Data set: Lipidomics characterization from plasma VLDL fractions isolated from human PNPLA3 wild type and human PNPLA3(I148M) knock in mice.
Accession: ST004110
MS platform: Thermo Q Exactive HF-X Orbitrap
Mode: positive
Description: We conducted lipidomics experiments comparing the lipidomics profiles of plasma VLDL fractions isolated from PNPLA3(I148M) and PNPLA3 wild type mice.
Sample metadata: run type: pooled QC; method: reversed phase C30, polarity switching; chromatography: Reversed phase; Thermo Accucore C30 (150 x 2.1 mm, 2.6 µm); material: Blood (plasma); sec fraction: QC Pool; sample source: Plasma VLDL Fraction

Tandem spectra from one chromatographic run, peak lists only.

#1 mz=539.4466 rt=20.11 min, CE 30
109.101  11.01%
161.857  11.63%
173.193  12.77%
194.158  12.40%
210.253  11.18%
210.263  15.44%
253.031  12.49%
489.489  12.66%
516.120  13.21%
539.444  100.00%

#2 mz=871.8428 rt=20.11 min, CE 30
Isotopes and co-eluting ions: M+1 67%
69.045  53.56%
71.086  100.00%
81.070  57.62%
83.086  54.59%
85.102  55.71%
95.086  99.76%
97.101  78.32%
109.101  46.56%
111.117  72.17%
701.080  55.57%

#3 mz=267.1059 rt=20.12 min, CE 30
129.017  4.28%
213.103  20.75%
213.117  9.45%
221.065  5.71%
239.182  4.86%
249.095  5.79%
267.106  100.00%

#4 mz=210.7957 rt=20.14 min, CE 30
77.036  20.36%
105.034  43.68%
128.019  46.73%
133.101  22.46%
149.059  100.00%

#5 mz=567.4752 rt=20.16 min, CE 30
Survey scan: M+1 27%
50.039  7.70%
69.045  27.91%
80.991  7.74%
81.070  7.77%
93.037  10.31%
266.234  9.56%
460.193  8.38%
509.020  8.42%
567.478  100.00%

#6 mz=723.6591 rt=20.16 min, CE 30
81.070  97.75%
95.086  54.07%
109.101  67.14%
147.117  58.18%
167.055  55.54%
357.844  51.34%
369.350  78.27%
374.132  40.58%
495.265  100.00%
700.410  51.47%

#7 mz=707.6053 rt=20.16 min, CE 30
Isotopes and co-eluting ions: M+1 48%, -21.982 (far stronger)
69.045  11.85%
83.086  10.82%
93.037  9.93%
97.101  7.66%
167.055  10.50%
237.106  6.48%
432.156  7.20%
436.866  6.79%
446.171  6.75%
707.600  100.00%

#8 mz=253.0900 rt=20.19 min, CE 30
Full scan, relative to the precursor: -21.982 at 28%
78.073  5.88%
88.968  5.83%
95.086  6.76%
121.966  10.16%
161.843  5.18%
177.871  5.74%
207.077  5.74%
213.759  29.79%
253.090  100.00%

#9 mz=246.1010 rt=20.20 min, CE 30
84.960  100.00%
102.971  13.10%
125.986  36.21%
143.997  12.89%
145.017  14.50%
163.028  26.71%
185.888  7.98%
186.096  7.42%
210.061  75.73%
210.073  47.44%

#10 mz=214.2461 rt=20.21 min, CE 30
62.008  32.86%
95.086  35.18%
119.079  32.81%
119.085  33.54%
137.132  37.18%
154.122  37.13%
181.007  31.01%
182.029  32.84%
182.903  36.50%
191.024  100.00%

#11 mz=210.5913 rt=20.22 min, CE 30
59.050  30.63%
72.980  37.13%
89.903  34.96%
105.034  37.74%
114.102  34.30%
149.059  100.00%
150.181  33.02%
151.087  37.99%
168.077  70.26%
193.133  38.94%

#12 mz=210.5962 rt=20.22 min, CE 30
70.044  41.22%
76.017  40.98%
126.965  38.86%
128.019  41.34%
133.902  44.58%
149.059  100.00%
168.077  62.66%
193.133  71.80%

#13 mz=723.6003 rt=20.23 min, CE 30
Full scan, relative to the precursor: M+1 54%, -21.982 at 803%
57.070  1.94%
71.086  2.70%
81.070  3.34%
95.086  4.14%
109.101  2.98%
147.117  4.45%
369.351  4.84%
495.265  3.84%
701.551  3.76%
723.600  100.00%

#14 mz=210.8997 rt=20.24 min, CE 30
75.067  25.12%
105.003  32.47%
105.034  33.03%
128.019  45.02%
147.050  30.13%
147.875  28.03%
148.163  24.05%
149.060  100.00%
169.034  29.35%
193.994  29.10%

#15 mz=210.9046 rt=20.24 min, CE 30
64.016  18.10%
105.034  55.03%
119.086  23.06%
122.937  24.69%
128.019  56.54%
149.059  100.00%
159.033  21.06%
196.239  23.66%

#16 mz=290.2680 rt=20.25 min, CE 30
50.048  7.28%
58.066  6.75%
62.015  6.61%
74.061  8.86%
122.081  13.75%
129.969  5.98%
209.897  6.69%
229.218  6.62%
242.248  17.94%
290.268  100.00%

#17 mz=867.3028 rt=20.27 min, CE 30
71.086  93.02%
95.086  72.56%
97.101  72.90%
179.997  71.63%
530.014  73.88%
599.369  75.34%
648.919  72.12%
689.189  70.90%
700.121  100.00%
862.311  73.44%

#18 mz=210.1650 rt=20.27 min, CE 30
58.994  19.97%
65.976  26.15%
168.076  100.00%
168.951  20.34%
193.133  57.74%

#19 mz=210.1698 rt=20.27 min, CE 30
64.082  27.46%
84.924  22.41%
111.060  23.95%
119.114  23.54%
168.077  100.00%
178.132  23.25%
193.133  54.22%

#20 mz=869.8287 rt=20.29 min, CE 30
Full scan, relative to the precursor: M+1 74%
83.060  68.80%
85.102  84.81%
95.086  86.91%
109.101  100.00%
129.003  66.75%
167.859  63.67%
302.896  70.17%
424.302  71.19%

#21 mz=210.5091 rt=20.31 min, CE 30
60.091  32.91%
62.044  35.41%
116.850  38.81%
125.107  36.62%
133.930  34.86%
138.054  42.23%
146.848  36.96%
149.059  100.00%
168.077  88.83%
193.133  48.29%

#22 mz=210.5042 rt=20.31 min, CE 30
77.023  26.04%
97.882  30.02%
149.060  36.12%
168.054  28.56%
168.077  100.00%
193.134  53.96%

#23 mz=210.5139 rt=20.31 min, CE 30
79.916  26.99%
168.076  100.00%
180.118  28.10%
193.133  45.35%

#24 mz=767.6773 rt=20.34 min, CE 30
63.004  3.60%
83.061  100.00%
83.991  3.47%
95.086  4.26%
248.788  3.34%
380.324  3.73%
390.877  3.78%
460.411  3.54%
479.139  3.74%
699.867  4.99%

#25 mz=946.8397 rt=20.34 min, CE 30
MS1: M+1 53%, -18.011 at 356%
73.065  100.00%
81.070  39.48%
83.086  62.55%
85.077  37.33%
88.076  82.03%
95.086  52.49%
97.102  47.51%
109.101  53.61%
116.107  87.84%
577.518  37.65%

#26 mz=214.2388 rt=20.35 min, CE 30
95.086  41.50%
112.076  32.01%
148.127  32.08%
152.171  34.59%
161.914  31.10%
191.024  100.00%

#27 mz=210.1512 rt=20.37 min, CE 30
76.997  18.58%
135.060  20.92%
168.076  100.00%
193.133  38.62%
200.209  19.73%
210.150  23.79%

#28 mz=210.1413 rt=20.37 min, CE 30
59.050  30.81%
72.883  21.63%
84.112  21.38%
87.045  28.16%
168.055  24.92%
168.077  100.00%
190.222  24.31%
193.133  34.99%

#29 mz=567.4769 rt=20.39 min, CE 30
69.045  19.89%
82.908  7.29%
148.180  7.34%
210.145  11.15%
210.154  12.52%
210.167  100.00%
210.187  7.84%
303.915  8.42%
481.225  7.48%
567.478  73.54%

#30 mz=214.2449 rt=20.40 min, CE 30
69.915  29.13%
70.959  29.25%
85.066  26.86%
95.086  52.15%
107.914  25.93%
130.029  28.03%
168.978  27.42%
171.005  31.88%
179.144  28.39%
191.023  100.00%

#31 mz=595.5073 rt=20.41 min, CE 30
57.070  19.18%
69.045  52.59%
75.026  21.85%
81.070  23.34%
92.887  19.65%
93.037  18.37%
215.917  16.72%
413.748  17.18%
535.754  19.42%
595.511  100.00%

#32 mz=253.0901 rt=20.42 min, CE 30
77.974  5.62%
121.966  11.93%
128.971  5.94%
185.903  6.66%
187.205  6.24%
250.306  6.28%
253.090  100.00%

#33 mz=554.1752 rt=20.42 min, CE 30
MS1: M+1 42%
65.065  8.04%
73.047  8.08%
91.058  10.40%
210.216  100.00%
210.230  26.29%
223.063  21.75%
299.061  10.08%
355.069  12.08%
465.099  8.87%
502.757  8.03%

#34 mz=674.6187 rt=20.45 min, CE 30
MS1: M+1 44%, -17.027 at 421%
61.885  38.90%
69.045  50.38%
95.086  48.23%
301.879  37.89%
317.952  36.52%
358.310  100.00%
385.046  38.63%
396.738  42.74%
537.736  46.78%

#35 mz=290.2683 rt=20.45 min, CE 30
50.554  6.71%
57.346  6.04%
58.219  5.92%
73.278  6.20%
114.237  6.18%
158.782  5.66%
212.651  16.55%
212.665  34.03%
242.247  20.41%
290.268  100.00%

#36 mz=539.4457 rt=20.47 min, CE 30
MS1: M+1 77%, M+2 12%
71.086  14.66%
74.003  8.31%
75.027  14.18%
83.086  10.21%
93.037  12.68%
95.086  11.02%
188.919  8.23%
235.169  8.72%
308.103  8.28%
539.446  100.00%

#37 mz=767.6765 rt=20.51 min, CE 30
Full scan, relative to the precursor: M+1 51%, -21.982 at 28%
83.061  100.00%
97.076  3.33%
211.145  4.97%
211.157  15.92%
384.324  5.58%
386.341  7.20%

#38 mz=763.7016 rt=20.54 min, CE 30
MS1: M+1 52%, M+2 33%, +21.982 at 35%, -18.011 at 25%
71.086  73.10%
81.070  60.94%
83.061  56.88%
93.037  63.04%
97.077  63.92%
100.112  68.85%
381.383  98.97%
645.628  65.23%
699.915  55.91%
763.705  100.00%

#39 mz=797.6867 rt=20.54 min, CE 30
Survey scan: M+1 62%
97.076  100.00%

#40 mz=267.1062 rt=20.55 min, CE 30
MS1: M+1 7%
150.077  3.89%
222.129  5.97%
249.095  8.38%
267.106  100.00%

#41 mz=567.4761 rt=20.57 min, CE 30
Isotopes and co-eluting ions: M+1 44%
61.970  6.70%
69.045  14.90%
71.086  9.59%
75.027  9.96%
81.070  7.17%
83.086  8.48%
85.978  6.09%
97.102  11.01%
155.993  6.18%
567.477  100.00%

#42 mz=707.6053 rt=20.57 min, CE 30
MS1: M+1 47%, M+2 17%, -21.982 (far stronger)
69.045  8.22%
71.086  10.66%
75.026  15.30%
93.037  9.94%
95.086  11.28%
109.101  8.76%
111.117  8.30%
224.062  7.39%
380.110  7.39%
707.601  100.00%

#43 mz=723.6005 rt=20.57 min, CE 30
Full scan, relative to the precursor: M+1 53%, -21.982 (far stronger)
81.070  3.10%
97.101  2.68%
109.101  2.15%
135.117  2.64%
147.116  3.28%
161.132  2.97%
369.351  3.80%
495.265  4.32%
699.998  2.59%
723.600  100.00%

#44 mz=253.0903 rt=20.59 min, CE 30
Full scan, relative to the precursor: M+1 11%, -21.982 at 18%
81.070  5.01%
95.086  5.32%
102.046  4.67%
121.116  4.17%
121.966  4.82%
169.034  6.68%
185.903  4.47%
188.234  4.07%
253.090  100.00%

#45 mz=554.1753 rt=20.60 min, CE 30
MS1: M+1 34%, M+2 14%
69.070  5.64%
73.047  5.95%
117.955  7.03%
121.146  5.93%
138.908  6.50%
210.084  100.00%
223.063  14.36%
285.009  8.03%
355.070  14.10%

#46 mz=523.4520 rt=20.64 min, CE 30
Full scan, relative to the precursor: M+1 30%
57.070  57.47%
64.082  58.50%
69.045  84.13%
71.086  58.98%
75.026  100.00%
81.070  68.31%
83.086  93.90%
93.037  76.76%
95.086  99.07%
97.102  73.00%

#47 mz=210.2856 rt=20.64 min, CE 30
59.050  17.85%
83.033  17.41%
96.955  15.82%
164.045  15.13%
168.076  100.00%
193.133  28.37%

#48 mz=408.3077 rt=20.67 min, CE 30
81.019  20.42%
89.060  78.42%
101.026  10.99%
130.991  10.44%
133.085  63.72%
195.122  36.28%
211.128  11.93%
211.150  100.00%
266.895  13.09%
325.382  11.22%

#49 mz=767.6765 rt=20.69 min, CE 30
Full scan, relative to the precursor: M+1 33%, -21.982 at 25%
71.086  4.06%
83.061  100.00%
152.018  3.01%
386.342  6.30%

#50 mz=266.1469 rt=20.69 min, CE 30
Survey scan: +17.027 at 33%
92.077  5.62%
150.105  6.93%
176.989  6.51%
213.127  36.94%
213.139  8.37%
220.132  7.51%
221.125  100.00%
242.300  6.41%
266.147  79.35%

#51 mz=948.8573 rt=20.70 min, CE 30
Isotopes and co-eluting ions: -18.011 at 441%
71.086  65.92%
73.065  57.13%
81.070  59.77%
85.102  59.23%
95.086  69.92%
97.101  89.31%
100.112  63.04%
109.101  71.34%
381.383  94.92%
382.387  100.00%

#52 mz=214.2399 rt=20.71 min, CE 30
59.890  34.48%
94.878  33.24%
95.086  48.82%
106.128  29.98%
112.076  37.09%
154.122  50.44%
161.132  41.44%
191.024  100.00%

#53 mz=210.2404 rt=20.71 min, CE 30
113.028  15.17%
168.076  100.00%
184.883  15.99%
192.101  15.78%
193.133  37.40%

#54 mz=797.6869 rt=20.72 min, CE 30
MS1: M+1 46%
97.076  100.00%

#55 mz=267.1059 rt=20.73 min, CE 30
81.070  3.90%
98.984  5.28%
161.997  3.59%
167.092  3.89%
183.092  6.31%
196.896  3.37%
249.095  9.69%
267.106  100.00%

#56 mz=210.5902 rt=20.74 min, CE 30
66.045  25.47%
128.019  39.77%
149.060  100.00%
150.988  25.51%
151.197  27.35%
168.077  42.78%
172.954  29.93%
193.133  54.83%

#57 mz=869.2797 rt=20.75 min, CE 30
71.086  45.61%
74.050  51.32%
81.070  100.00%
83.086  57.42%
85.102  51.12%
95.086  54.93%
97.102  58.59%
109.101  64.94%
161.811  63.04%
700.369  65.28%

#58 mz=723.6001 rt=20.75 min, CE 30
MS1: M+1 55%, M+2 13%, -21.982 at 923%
57.070  1.95%
81.070  2.67%
93.037  2.10%
95.086  1.80%
97.101  1.92%
98.956  1.55%
213.049  1.56%
495.263  2.75%
702.126  1.87%
723.599  100.00%

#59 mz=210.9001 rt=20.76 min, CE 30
50.055  14.06%
63.972  13.62%
100.899  11.54%
105.034  34.54%
149.060  100.00%
151.076  18.26%
169.035  26.76%

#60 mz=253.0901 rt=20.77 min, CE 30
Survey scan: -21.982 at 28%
59.948  4.34%
60.935  4.81%
86.049  5.43%
93.951  6.12%
121.966  11.03%
161.897  5.83%
169.034  4.70%
177.003  4.81%
199.795  4.52%
253.090  100.00%

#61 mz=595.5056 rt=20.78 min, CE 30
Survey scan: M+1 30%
57.070  18.08%
69.045  43.68%
69.070  22.68%
81.070  16.37%
95.086  14.93%
96.081  14.36%
139.837  13.57%
186.929  14.44%
577.506  15.25%
595.511  100.00%

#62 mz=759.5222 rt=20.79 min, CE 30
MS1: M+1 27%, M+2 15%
59.061  43.77%
69.045  4.51%
74.097  4.54%
81.070  3.02%
93.037  3.37%
97.076  100.00%
97.101  3.06%

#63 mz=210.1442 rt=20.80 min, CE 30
58.012  15.80%
59.041  18.32%
72.913  14.19%
81.916  15.64%
154.136  17.69%
157.156  15.70%
168.076  100.00%
193.134  29.50%

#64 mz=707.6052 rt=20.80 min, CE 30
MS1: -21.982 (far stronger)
55.031  5.76%
57.070  9.69%
71.086  10.30%
75.027  10.22%
93.037  6.06%
121.101  6.98%
220.169  5.64%
440.287  6.16%
699.765  7.85%
707.602  100.00%

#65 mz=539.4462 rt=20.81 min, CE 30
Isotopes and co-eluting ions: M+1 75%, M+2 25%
57.070  16.16%
71.086  12.92%
75.026  20.25%
93.037  14.40%
125.057  13.11%
166.215  15.01%
169.171  13.77%
334.397  13.85%
443.474  19.23%
539.446  100.00%

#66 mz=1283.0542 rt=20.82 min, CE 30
166.176  10.30%
173.132  53.81%
211.003  20.31%
211.015  100.00%
213.932  10.47%
289.214  11.14%
353.066  9.77%
384.324  48.88%
434.747  10.14%
1080.758  10.39%

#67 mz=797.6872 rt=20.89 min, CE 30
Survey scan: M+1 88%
71.086  3.65%
95.086  3.94%
97.076  100.00%
97.101  3.27%
213.028  14.70%
609.903  3.25%

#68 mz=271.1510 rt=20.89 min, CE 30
95.086  21.72%
109.101  13.85%
146.139  8.73%
168.977  10.00%
175.148  15.55%
194.169  8.91%
229.105  30.54%
271.151  100.00%

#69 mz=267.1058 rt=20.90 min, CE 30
61.996  4.16%
63.058  3.74%
83.867  3.75%
98.984  4.32%
135.118  4.13%
144.860  3.47%
191.881  3.90%
267.106  100.00%

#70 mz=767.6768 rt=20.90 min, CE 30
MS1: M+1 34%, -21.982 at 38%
67.047  4.19%
81.070  5.90%
83.061  100.00%
105.894  4.31%
225.954  4.67%
258.158  4.26%
384.326  5.98%
525.490  4.20%
541.150  4.31%
681.693  4.57%

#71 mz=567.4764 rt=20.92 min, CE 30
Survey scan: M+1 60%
57.070  9.30%
67.055  10.75%
69.045  22.20%
71.086  13.42%
75.027  7.60%
83.086  8.00%
93.037  8.36%
95.086  11.11%
97.101  13.07%
567.477  100.00%

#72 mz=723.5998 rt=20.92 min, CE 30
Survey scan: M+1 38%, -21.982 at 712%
59.061  2.00%
76.063  1.58%
93.037  2.21%
95.086  1.93%
495.265  3.45%
517.093  1.58%
551.326  1.84%
650.583  1.83%
700.330  2.84%
723.599  100.00%

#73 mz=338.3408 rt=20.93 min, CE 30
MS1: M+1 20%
71.086  93.02%
83.086  71.97%
97.101  91.99%
102.042  55.66%
109.101  84.13%
218.237  59.23%
219.086  100.00%
222.844  53.66%
299.671  61.28%
324.050  65.28%

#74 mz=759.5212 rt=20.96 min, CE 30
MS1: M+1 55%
59.061  63.72%
69.045  5.91%
81.070  3.08%
97.076  100.00%
299.061  3.11%

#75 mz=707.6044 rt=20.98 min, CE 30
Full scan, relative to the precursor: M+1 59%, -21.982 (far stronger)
57.070  7.18%
69.070  5.62%
75.027  12.41%
85.102  5.91%
93.037  7.42%
97.101  9.09%
167.055  6.71%
555.830  6.41%
699.412  9.36%
707.601  100.00%

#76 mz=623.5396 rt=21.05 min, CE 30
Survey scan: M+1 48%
57.071  28.15%
69.045  32.54%
69.070  30.20%
85.102  15.52%
93.037  21.40%
95.086  23.39%
97.101  27.59%
109.101  18.38%
167.055  25.54%
623.545  100.00%

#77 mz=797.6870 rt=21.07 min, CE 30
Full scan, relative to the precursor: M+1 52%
97.076  100.00%

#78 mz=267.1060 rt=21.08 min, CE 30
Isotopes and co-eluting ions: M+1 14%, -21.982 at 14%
64.982  2.65%
98.984  3.93%
173.077  2.60%
176.019  3.02%
178.789  2.69%
183.091  4.41%
184.908  2.69%
222.129  4.96%
249.095  8.24%
267.106  100.00%

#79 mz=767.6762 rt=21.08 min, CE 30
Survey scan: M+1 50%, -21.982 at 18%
71.086  3.21%
83.061  100.00%
384.325  3.30%
386.341  5.39%

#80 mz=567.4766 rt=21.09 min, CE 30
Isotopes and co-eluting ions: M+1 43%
69.045  20.54%
69.070  10.72%
81.070  8.12%
83.086  9.01%
93.037  14.62%
95.086  12.08%
111.117  9.52%
549.480  10.53%
549.558  8.03%
567.477  100.00%

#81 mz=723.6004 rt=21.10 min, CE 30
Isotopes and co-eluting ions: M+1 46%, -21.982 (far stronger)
71.086  2.79%
81.070  2.60%
93.037  1.79%
95.086  1.89%
97.101  1.71%
359.428  1.68%
457.909  1.89%
495.266  4.93%
581.363  1.73%
723.599  100.00%

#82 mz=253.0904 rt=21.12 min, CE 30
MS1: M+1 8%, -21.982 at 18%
69.045  5.79%
77.959  4.26%
121.023  4.27%
121.966  6.96%
135.819  5.49%
210.045  40.72%
210.057  26.46%
210.063  8.31%
229.893  6.37%
253.090  100.00%

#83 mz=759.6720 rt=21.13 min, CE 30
57.071  3.74%
59.061  43.21%
69.045  3.47%
74.097  3.46%
93.037  5.36%
97.076  100.00%

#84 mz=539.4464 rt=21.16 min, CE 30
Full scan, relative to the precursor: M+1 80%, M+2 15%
57.071  13.96%
69.071  14.61%
71.086  11.47%
75.027  18.13%
83.086  10.01%
85.102  12.74%
93.037  13.77%
95.086  10.83%
309.104  11.20%
539.445  100.00%

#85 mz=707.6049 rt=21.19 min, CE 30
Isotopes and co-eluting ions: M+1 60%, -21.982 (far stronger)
57.070  13.56%
69.045  8.02%
69.070  11.66%
71.086  9.69%
75.027  10.24%
83.086  11.22%
93.037  15.17%
97.101  7.60%
583.966  8.47%
707.600  100.00%

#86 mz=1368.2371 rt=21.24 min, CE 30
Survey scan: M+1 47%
95.086  87.94%
109.101  77.88%
111.117  75.24%
121.101  48.14%
147.116  99.46%
397.383  55.62%
595.540  45.68%
701.958  100.00%
918.502  44.95%
1273.787  53.27%

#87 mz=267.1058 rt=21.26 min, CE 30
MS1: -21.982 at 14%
95.086  2.91%
98.984  2.78%
125.046  2.66%
126.841  2.94%
136.987  2.82%
183.091  4.98%
222.129  4.05%
249.094  6.56%
267.106  100.00%

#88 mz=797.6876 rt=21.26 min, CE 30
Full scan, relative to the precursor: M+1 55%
57.070  3.38%
81.070  3.34%
83.086  3.62%
95.086  3.57%
97.076  100.00%

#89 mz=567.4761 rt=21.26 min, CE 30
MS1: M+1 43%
57.071  14.61%
69.045  26.37%
69.070  14.75%
71.086  11.33%
75.027  13.68%
81.070  11.27%
93.037  18.69%
97.101  10.46%
549.562  8.34%
567.477  100.00%

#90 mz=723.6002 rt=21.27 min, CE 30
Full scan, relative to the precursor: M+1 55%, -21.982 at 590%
71.086  2.81%
74.061  1.99%
93.037  2.52%
95.086  1.45%
327.228  2.31%
431.530  1.42%
495.264  1.60%
551.328  2.02%
573.664  1.46%
723.599  100.00%

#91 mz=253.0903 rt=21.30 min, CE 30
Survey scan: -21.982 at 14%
96.130  5.52%
121.966  8.43%
239.198  5.17%
253.090  100.00%

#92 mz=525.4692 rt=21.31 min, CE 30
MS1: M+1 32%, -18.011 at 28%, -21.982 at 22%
57.070  88.87%
69.071  39.60%
71.086  59.96%
81.070  62.70%
83.086  40.65%
85.102  40.77%
93.037  47.44%
95.086  100.00%
97.101  54.69%
109.101  42.04%

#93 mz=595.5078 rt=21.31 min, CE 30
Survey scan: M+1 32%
57.070  16.66%
62.019  11.47%
69.045  35.38%
69.070  18.77%
75.026  20.63%
81.070  17.57%
85.900  12.12%
93.037  26.49%
97.101  13.48%
595.510  100.00%

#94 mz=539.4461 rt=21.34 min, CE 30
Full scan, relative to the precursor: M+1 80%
57.070  16.26%
62.053  13.40%
69.070  10.61%
71.086  12.02%
75.027  14.43%
83.086  10.52%
93.037  14.82%
95.086  11.62%
97.101  13.10%
539.446  100.00%

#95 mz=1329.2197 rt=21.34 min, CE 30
95.086  75.83%
97.101  70.17%
109.101  100.00%
135.116  64.60%
161.132  75.98%
273.257  54.30%
369.351  85.64%
383.366  79.93%
384.370  78.03%
1074.283  59.38%

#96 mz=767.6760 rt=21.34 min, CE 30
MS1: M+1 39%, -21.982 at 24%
81.070  4.33%
83.061  100.00%
83.086  3.86%
95.086  4.44%
97.101  3.26%
167.130  3.68%
211.199  14.34%
211.212  14.18%
225.827  3.18%
386.341  8.81%

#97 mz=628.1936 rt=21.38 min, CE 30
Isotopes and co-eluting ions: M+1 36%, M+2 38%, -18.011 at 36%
73.047  57.47%
89.060  90.28%
91.058  51.37%
106.846  48.73%
133.086  67.72%
223.063  95.70%
289.355  41.46%
352.732  41.60%
355.070  100.00%
383.849  38.99%

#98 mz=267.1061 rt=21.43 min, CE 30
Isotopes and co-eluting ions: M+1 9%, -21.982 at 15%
51.931  2.66%
71.064  2.94%
140.987  2.71%
179.042  2.88%
183.091  3.74%
185.904  3.23%
212.757  17.54%
222.129  4.57%
249.095  8.65%
267.106  100.00%

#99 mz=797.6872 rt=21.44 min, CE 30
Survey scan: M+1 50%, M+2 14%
97.076  100.00%
213.763  4.16%

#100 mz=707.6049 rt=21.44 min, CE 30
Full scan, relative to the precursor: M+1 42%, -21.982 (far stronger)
57.071  19.04%
69.045  15.64%
71.086  21.30%
75.027  13.32%
81.070  23.30%
83.086  16.80%
93.037  16.54%
111.117  12.73%
323.809  13.04%
707.600  100.00%
